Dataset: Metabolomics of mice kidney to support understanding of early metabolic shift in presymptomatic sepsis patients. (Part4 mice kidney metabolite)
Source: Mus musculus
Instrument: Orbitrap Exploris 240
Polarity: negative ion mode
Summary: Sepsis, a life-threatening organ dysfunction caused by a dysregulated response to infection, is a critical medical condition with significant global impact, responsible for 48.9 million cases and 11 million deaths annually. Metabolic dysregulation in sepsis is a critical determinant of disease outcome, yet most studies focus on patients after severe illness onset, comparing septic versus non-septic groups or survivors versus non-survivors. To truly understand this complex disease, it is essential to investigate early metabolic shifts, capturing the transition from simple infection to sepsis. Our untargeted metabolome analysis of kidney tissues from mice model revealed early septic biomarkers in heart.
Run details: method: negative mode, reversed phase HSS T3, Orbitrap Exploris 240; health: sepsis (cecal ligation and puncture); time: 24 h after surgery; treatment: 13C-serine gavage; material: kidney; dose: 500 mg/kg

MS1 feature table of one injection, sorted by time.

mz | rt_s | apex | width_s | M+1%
223.134 | 478 | 7.6e4 | 3 | -
418.041 | 478 | 7.5e4 | 3 | -
211.134 | 478 | 5.9e4 | 3 | -
430.066 | 478 | 5.8e4 | 3 | -
180.067 | 478 | 5.6e4 | 3 | -
688.752 | 478 | 5.5e4 | 68 | -
476.831 | 478 | 5.4e4 | 71 | -
660.824 | 478 | 4.5e4 | 52 | -
435.206 | 479 | 8.9e4 | 3 | -
571.321 | 479 | 4.4e4 | 4 | -
239.129 | 481 | 3.0e5 | 3 | -
294.954 | 481 | 5.7e4 | 65 | -
437.221 | 481 | 4.9e4 | 4 | -
190.934 | 481 | 4.9e4 | 56 | -
507.876 | 481 | 4.3e4 | 34 | -
331.249 | 482 | 2.4e5 | 3 | -
473.996 | 482 | 1.4e5 | 7 | 34
463.967 | 482 | 6.5e4 | 6 | -
478.777 | 482 | 4.7e4 | 58 | -
260.917 | 482 | 5.2e4 | 72 | -
325.906 | 482 | 4.3e4 | 55 | -
429.987 | 483 | 2.4e5 | 3 | -
419.959 | 483 | 2.1e5 | 3 | -
243.160 | 483 | 1.8e5 | 3 | -
328.904 | 483 | 1.0e5 | 80 | -
401.993 | 483 | 9.3e4 | 3 | -
194.082 | 483 | 8.0e4 | 3 | -
622.707 | 483 | 4.8e4 | 59 | -
367.906 | 484 | 7.2e4 | 59 | -
492.195 | 484 | 6.5e4 | 11 | -
482.166 | 484 | 4.7e4 | 10 | -
223.901 | 485 | 7.6e4 | 16 | -
101.934 | 486 | 3.2e5 | 41 | -
601.323 | 486 | 8.9e4 | 3 | -
487.994 | 486 | 6.9e4 | 4 | -
385.163 | 486 | 6.6e4 | 11 | -
219.951 | 486 | 6.2e4 | 16 | -
502.224 | 486 | 5.9e4 | 11 | -
362.941 | 486 | 5.6e4 | 72 | -
426.828 | 486 | 4.8e4 | 41 | -
342.854 | 486 | 4.4e4 | 55 | -
390.044 | 486 | 2.7e5 | 3 | -
380.015 | 486 | 2.3e5 | 3 | -
334.010 | 486 | 1.3e5 | 3 | -
344.038 | 486 | 1.2e5 | 3 | -
362.049 | 486 | 8.4e4 | 3 | -
159.916 | 487 | 1.2e5 | 61 | -
227.165 | 487 | 1.1e5 | 3 | -
521.774 | 487 | 1.1e5 | 88 | 30
299.150 | 487 | 5.3e4 | 4 | -
394.085 | 487 | 5.0e4 | 3 | -
338.022 | 487 | 4.6e4 | 3 | -
618.763 | 488 | 1.6e5 | 68 | -
346.054 | 488 | 1.5e5 | 4 | -
336.026 | 488 | 1.2e5 | 3 | -
195.874 | 488 | 6.6e4 | 30 | -
411.305 | 488 | 1.9e5 | 3 | -
172.868 | 488 | 1.2e5 | 61 | -
457.311 | 488 | 1.1e5 | 3 | -
153.900 | 488 | 1.0e5 | 60 | -
223.901 | 489 | 6.5e4 | 5 | -
219.951 | 490 | 6.8e4 | 13 | -
601.762 | 490 | 5.6e4 | 57 | -
474.835 | 491 | 1.3e5 | 80 | -
295.137 | 491 | 4.7e4 | 7 | -
93.909 | 491 | 4.6e4 | 57 | -
242.082 | 493 | 6.0e4 | 3 | -
316.801 | 493 | 5.2e4 | 39 | -
180.906 | 493 | 8.1e4 | 42 | -
194.082 | 494 | 3.0e5 | 3 | -
194.924 | 494 | 5.8e4 | 62 | -
670.779 | 495 | 6.8e4 | 35 | -
471.837 | 495 | 5.4e4 | 69 | -
534.781 | 495 | 5.1e4 | 35 | -
223.901 | 495 | 8.7e4 | 7 | -
119.908 | 496 | 3.2e5 | 59 | -
157.900 | 496 | 2.6e5 | 49 | -
212.911 | 496 | 1.2e5 | 8 | -
230.843 | 496 | 1.1e5 | 43 | -
241.914 | 496 | 9.0e4 | 8 | -
183.856 | 496 | 8.8e4 | 9 | -
131.952 | 496 | 7.1e4 | 55 | -
198.932 | 496 | 6.2e4 | 7 | -
312.836 | 496 | 5.5e4 | 5 | -
176.875 | 496 | 5.4e4 | 9 | -
259.872 | 496 | 5.3e4 | 10 | -
197.808 | 496 | 5.2e4 | 7 | -
225.799 | 496 | 4.7e4 | 9 | -
470.979 | 497 | 2.9e5 | 3 | 30
186.904 | 497 | 2.0e5 | 57 | -
456.006 | 497 | 1.6e5 | 3 | -
192.929 | 497 | 1.2e5 | 86 | -
420.841 | 497 | 1.2e5 | 64 | -
525.989 | 497 | 1.2e5 | 3 | -
145.924 | 497 | 1.0e5 | 28 | -
200.859 | 497 | 9.9e4 | 6 | -
121.904 | 497 | 9.1e4 | 30 | -
444.022 | 497 | 7.4e4 | 3 | -
397.139 | 497 | 7.1e4 | 7 | -
242.887 | 497 | 7.1e4 | 49 | -
